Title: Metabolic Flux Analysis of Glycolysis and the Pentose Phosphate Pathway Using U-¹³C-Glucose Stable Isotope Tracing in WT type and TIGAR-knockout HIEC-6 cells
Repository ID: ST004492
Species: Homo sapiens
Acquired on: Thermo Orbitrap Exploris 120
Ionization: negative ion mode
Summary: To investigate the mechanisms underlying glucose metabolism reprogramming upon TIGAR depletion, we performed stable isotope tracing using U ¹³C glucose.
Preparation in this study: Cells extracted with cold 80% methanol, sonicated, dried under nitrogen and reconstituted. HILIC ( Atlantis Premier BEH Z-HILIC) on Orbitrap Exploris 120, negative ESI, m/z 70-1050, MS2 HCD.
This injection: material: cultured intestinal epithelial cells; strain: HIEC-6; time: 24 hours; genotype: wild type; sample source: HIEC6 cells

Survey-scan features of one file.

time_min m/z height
0.40 149.0608 4.4e5
0.40 309.2047 4.2e5
0.40 433.3322 3.0e5
0.40 445.1867 2.9e5
0.40 155.0714 2.5e5
0.40 720.5186 2.0e5
0.40 283.2280 2.0e5
0.41 365.1394 1.5e6
0.41 666.4504 1.2e6
0.41 239.2017 6.2e5
0.41 299.0264 5.9e5
0.41 237.1860 4.5e5
0.41 238.0720 3.5e5
0.41 794.5733 2.9e5
0.41 328.2312 2.9e5
0.41 323.2203 2.7e5
0.41 722.5132 2.2e5
0.41 225.1860 1.0e6
0.41 249.1861 1.0e6
0.41 283.1106 7.4e5
0.41 342.2471 4.1e5
0.41 247.1704 4.0e5
0.41 161.9136 3.6e5
0.41 299.1489 2.2e5
0.41 273.1860 2.2e5
0.41 734.4608 2.0e5
0.42 135.0452 1.7e6
0.42 299.2592 1.1e6
0.42 239.1289 8.6e5
0.42 295.2280 5.0e5
0.42 748.5279 2.1e5
0.42 356.2628 2.1e5
0.42 269.2122 1.6e6
0.42 195.1390 1.5e6
0.42 144.0455 6.9e5
0.42 223.1704 3.5e5
0.42 556.2681 3.4e5
0.42 298.1296 2.8e5
0.43 248.9733 5.0e5
0.43 207.1390 4.5e5
0.43 151.0401 4.3e5
0.43 197.0204 4.1e5
0.43 223.1339 3.3e5
0.43 287.1428 2.9e5
0.43 319.2278 2.8e5
0.43 168.9894 8.7e5
0.43 235.1704 7.8e5
0.43 211.1703 6.1e5
0.43 191.1805 3.0e5
0.43 255.1968 2.7e5
0.43 281.1733 2.1e5
0.43 277.1809 1.9e5
0.43 121.0295 1.6e6
0.43 160.9358 1.5e6
0.43 224.0564 4.4e5
0.43 708.4457 3.2e5
0.44 185.1547 2.0e6
0.44 271.2279 1.3e6
0.44 225.0720 4.3e5
0.44 311.2228 3.1e5
0.45 141.0169 1.0e6
0.45 233.1547 3.3e5
0.45 608.3571 2.1e5
0.46 197.1547 6.2e5
0.46 630.3413 6.1e5
0.46 277.1447 5.7e5
0.46 369.0564 4.3e5
0.46 84.9906 4.1e5
0.46 759.5658 3.9e5
0.46 761.5820 3.5e5
0.46 241.1809 2.1e5
0.46 274.1251 1.9e5
0.46 273.1272 1.8e6
0.46 194.9058 1.4e6
0.46 174.0560 2.4e5
0.46 253.0507 2.1e5
0.46 733.5504 1.9e5
0.47 241.0731 7.4e5
0.47 201.0227 6.3e5
0.47 313.2386 2.3e5
0.48 309.1704 2.8e5
0.48 547.2617 2.4e5
0.48 315.2541 2.1e5
0.48 93.0094 2.4e5
0.48 99.0087 2.0e5
0.48 162.9824 1.1e6
0.48 183.1390 4.0e5
0.48 227.1653 2.7e5
0.48 295.1340 2.0e5
0.48 393.1011 1.9e5
0.49 293.1758 1.9e6
0.49 236.1054 8.9e5
0.49 221.1547 5.3e5
0.49 472.2188 3.4e5
0.49 136.8917 1.4e6
0.49 552.2733 1.2e6
0.49 554.2894 6.4e5
0.50 225.0076 4.5e5
0.50 239.1263 4.5e5
0.50 531.2832 4.3e5
0.50 98.9491 3.0e5
0.50 610.2763 2.3e5
0.51 414.2133 1.5e6
0.51 506.2888 6.6e5
0.51 135.8948 5.0e5
0.51 99.0087 4.1e5
0.51 628.1983 2.7e5
0.51 213.1496 5.5e5
0.51 167.0201 2.1e5
0.52 172.0404 4.2e5
0.52 885.5501 3.1e5
0.52 482.2946 2.6e5
0.52 582.3418 2.0e5
0.52 159.0564 1.9e5
0.52 117.9287 1.2e6
0.52 269.1395 5.7e5
0.53 526.2576 7.5e5
0.53 107.0502 3.5e5
0.53 530.2790 2.9e5
0.53 480.2731 5.3e5
0.53 664.3811 2.7e5
0.53 259.1115 2.4e5
0.53 608.3935 2.2e5
0.53 883.5344 2.1e5
0.53 160.9355 1.9e6
0.53 141.0169 1.1e6
0.53 226.0179 4.8e5
0.53 203.0020 4.8e5
0.53 270.2075 4.5e5
0.53 289.1657 3.2e5
0.53 273.1342 2.2e5
0.54 558.3335 3.4e5
0.54 201.1496 2.9e5
0.54 569.3661 2.8e5
0.54 285.2072 2.3e5
0.54 297.1344 1.6e6
0.54 329.2334 1.4e6
0.54 136.8917 1.4e6
0.54 602.3464 9.2e5
0.54 508.3409 9.2e5
0.54 626.3463 7.2e5
0.54 555.2723 6.0e5
0.54 886.5464 3.0e5
0.54 509.2885 2.9e5
0.54 640.2925 2.8e5
0.54 561.2929 2.5e5
0.54 557.3198 2.2e5
0.54 563.3467 2.2e5
0.54 662.3652 1.9e5
0.55 141.0169 9.3e5
0.55 628.3623 7.7e5
0.55 506.3252 6.5e5
0.55 201.1132 6.0e5
0.55 557.3563 5.6e5
0.55 125.0972 4.9e5
0.55 604.3627 4.3e5
0.55 530.3010 4.2e5
0.55 565.3623 4.1e5
0.55 636.3495 3.8e5
0.55 353.0698 3.0e5
0.55 478.2575 3.0e5
0.55 566.3462 3.0e5
0.55 335.1477 2.6e5
0.55 141.0016 2.6e5
0.55 215.1653 2.2e5
0.55 155.1078 2.1e5
0.55 538.3513 2.1e5
0.55 552.3308 1.2e6
0.55 199.1340 9.1e5
0.55 401.0878 8.7e5
0.55 568.3621 8.3e5
0.55 526.2943 7.9e5
0.55 537.3311 6.0e5
0.55 540.3307 4.5e5
0.55 94.0298 4.2e5
0.55 578.3464 4.0e5
0.55 612.2611 3.4e5
0.55 583.3602 3.4e5
0.55 464.3147 3.3e5
0.55 258.9723 3.3e5
0.55 540.3671 3.1e5
0.55 225.1496 3.1e5
0.55 462.2990 3.0e5
0.55 287.2228 2.8e5
0.55 85.0043 2.6e5
0.55 256.1919 2.2e5
0.55 255.1602 2.2e5
0.55 197.1183 2.2e5
0.55 194.1186 2.1e5
0.55 483.2519 2.1e5
0.55 327.2177 1.9e5
0.56 524.2783 1.5e6
0.56 478.2939 1.5e6
0.56 172.9914 1.1e6
0.56 277.0176 1.1e6
0.56 187.1340 1.0e6
0.56 498.2629 8.3e5
0.56 185.1183 8.2e5
0.56 452.2783 8.1e5
0.56 177.0921 6.8e5
0.56 483.1695 5.3e5
0.56 526.3145 4.7e5
0.56 436.2834 4.4e5
0.56 503.2881 4.1e5
0.56 514.3247 3.8e5
0.56 435.2517 3.8e5
0.56 349.1060 3.8e5
0.56 221.0820 3.7e5
0.56 165.0557 3.5e5
0.56 149.0608 3.5e5
0.56 181.0506 3.5e5
0.56 365.1176 3.4e5
0.56 487.3056 3.3e5
0.56 409.2360 3.1e5
0.56 444.2239 3.0e5
0.56 345.2282 2.8e5
0.56 527.2867 2.7e5
0.56 481.2361 2.6e5
0.56 367.2125 2.6e5
0.56 457.2361 2.5e5
0.56 600.2038 2.4e5
0.56 100.9336 2.4e5
0.56 287.1400 2.2e5
0.56 129.0921 2.2e5
0.56 678.3989 1.9e5
0.56 343.2125 1.9e5
0.56 193.0904 8.7e5
0.56 285.1262 7.4e5
0.56 329.1905 5.1e5
0.56 173.1183 3.7e5
0.56 225.1609 2.3e5
0.56 483.3197 2.3e5
0.56 134.0473 2.2e5
0.56 450.2626 2.0e5
0.56 476.2783 1.9e5
0.57 342.1014 2.5e5
0.57 281.0595 2.2e5
0.57 289.1017 2.0e6
0.57 74.0070 1.6e6
0.57 333.0915 8.5e5
0.57 418.0691 4.7e5
0.57 171.0598 4.3e5
0.57 142.9249 3.9e5
0.57 166.0146 2.8e5
0.57 380.2207 2.6e5
0.58 136.8917 1.3e6
0.58 415.0945 4.5e5
0.58 201.0255 2.1e5
0.58 461.9624 2.0e5
0.59 163.8403 4.1e5
0.60 165.8373 5.1e5
0.60 188.9863 4.9e5
0.60 112.9856 1.6e6
0.61 118.9269 2.9e5
0.61 141.0170 1.1e6
0.62 146.9660 2.2e5
0.62 154.9474 2.2e5
0.62 95.0251 3.2e5
0.63 171.0485 2.1e5
0.64 158.9393 1.8e6
0.64 160.9357 1.3e6
0.64 163.8403 7.5e5
0.64 195.9058 3.9e5
0.64 144.8664 2.9e5
0.64 161.9136 2.6e5
0.64 136.8917 1.3e6
0.64 165.8373 7.1e5
0.65 168.9894 6.3e5
0.66 118.9269 3.0e5
0.66 73.0295 2.8e5
0.67 144.8664 2.6e5
0.67 161.9136 2.7e5
0.68 238.9128 4.9e5
0.68 142.9250 3.7e5
0.68 160.9355 1.5e6
0.68 117.9287 1.2e6
0.68 163.8403 7.6e5
0.68 165.8373 6.2e5
0.68 73.0295 2.5e5
0.69 136.8917 1.3e6
0.69 159.9392 6.4e5
0.69 132.9002 2.3e5
0.69 172.9914 2.6e5
0.70 191.9838 2.2e5
0.70 135.8948 4.9e5
0.71 163.8403 8.1e5
0.71 165.8374 7.7e5
0.71 241.0830 2.6e5
0.71 171.1027 3.6e5
0.72 223.0284 2.0e6
0.72 136.8917 1.3e6
0.72 207.0121 3.9e5
0.72 118.9269 3.1e5
0.72 168.9894 6.0e5
0.73 73.0295 2.8e5
0.73 118.9269 3.3e5
0.75 136.8917 1.3e6
0.75 135.8948 5.0e5
0.75 304.9791 3.4e5
0.76 144.8664 3.0e5
0.76 160.9355 1.4e6
0.77 115.0765 2.7e5
0.78 117.9287 1.1e6
0.78 168.9894 6.2e5
0.78 101.0608 3.1e5
0.78 118.9269 2.8e5
0.79 114.9493 2.9e5
0.80 160.9358 1.3e6
0.80 136.8917 1.2e6
0.80 129.0557 3.9e5
0.80 115.0765 2.7e5
0.80 285.1262 2.4e5
0.80 73.0295 2.7e5
0.81 165.8373 7.1e5
0.82 117.9287 1.0e6
0.82 182.0459 4.5e5
0.82 191.9838 2.3e5
0.83 114.9344 4.5e5
0.83 111.0200 3.6e5
0.83 119.9470 2.1e5
0.84 165.0781 2.9e5
0.84 159.9392 5.4e5
0.84 182.0459 4.4e5
0.85 160.9355 1.3e6
0.85 371.0594 7.4e5
0.85 161.9136 2.3e5
0.86 165.8373 6.3e5
0.86 137.0833 3.8e5
0.87 165.0782 6.9e5
0.87 129.0558 6.1e5
0.87 232.8592 5.4e5
0.87 209.8529 4.9e5
0.87 186.8466 3.1e5
0.87 233.8973 2.7e5
0.87 157.9009 2.7e5
0.87 188.8437 2.0e5
0.88 149.0608 2.0e5
0.89 168.9893 5.9e5
0.89 129.0558 5.4e5
0.90 136.8917 1.1e6
0.90 165.8373 6.9e5
0.90 149.0608 2.1e5
0.90 119.9470 2.3e5
0.90 137.0357 1.9e5
0.91 165.8373 5.8e5
0.92 129.0558 4.8e5
0.92 159.9392 4.7e5
0.92 114.9494 2.6e5
0.92 122.0611 2.4e5
0.93 73.0295 2.7e5
0.93 129.0558 4.0e5
0.93 192.0666 2.4e5
0.94 151.0594 4.8e5
0.94 146.9660 3.3e5
0.94 114.9493 3.1e5
0.94 99.9257 2.4e5
0.95 122.0612 6.7e5
0.95 117.9287 1.2e6
0.95 267.9919 1.1e6
0.95 169.0700 8.5e5
0.95 249.9813 7.2e5
0.95 159.9392 5.4e5
0.95 138.0561 5.0e5
0.95 345.1263 2.7e5
0.95 85.0043 1.9e5
0.96 158.0823 3.3e5
0.96 191.9838 2.4e5
0.96 160.9355 1.3e6
0.96 136.8917 1.1e6
0.97 163.8403 4.7e5
0.97 192.0666 3.1e5
0.97 117.9287 1.1e6
0.98 223.0284 1.8e6
0.98 114.9341 5.2e5
0.98 146.9660 3.3e5
0.98 73.0295 2.7e5
0.99 141.0169 1.0e6
0.99 158.0823 6.4e5
0.99 163.8403 6.0e5
0.99 146.9660 3.0e5
0.99 119.9470 2.7e5
1.00 160.9355 1.4e6
1.01 158.0822 6.4e5
1.02 146.8634 2.1e5
1.03 158.0823 7.1e5
1.03 159.9392 5.8e5
1.03 144.8664 3.4e5
1.03 114.9493 3.1e5
1.03 258.0076 2.2e5
1.03 160.9357 1.4e6
1.03 190.8593 2.8e5
1.04 142.9250 3.9e5
1.04 165.8373 1.0e6
1.04 163.8403 9.4e5
1.04 167.8344 3.1e5
1.04 376.0342 3.0e5
1.04 159.9392 5.7e5
1.05 158.0823 6.2e5
1.05 375.0308 1.4e6
1.05 135.8948 4.7e5
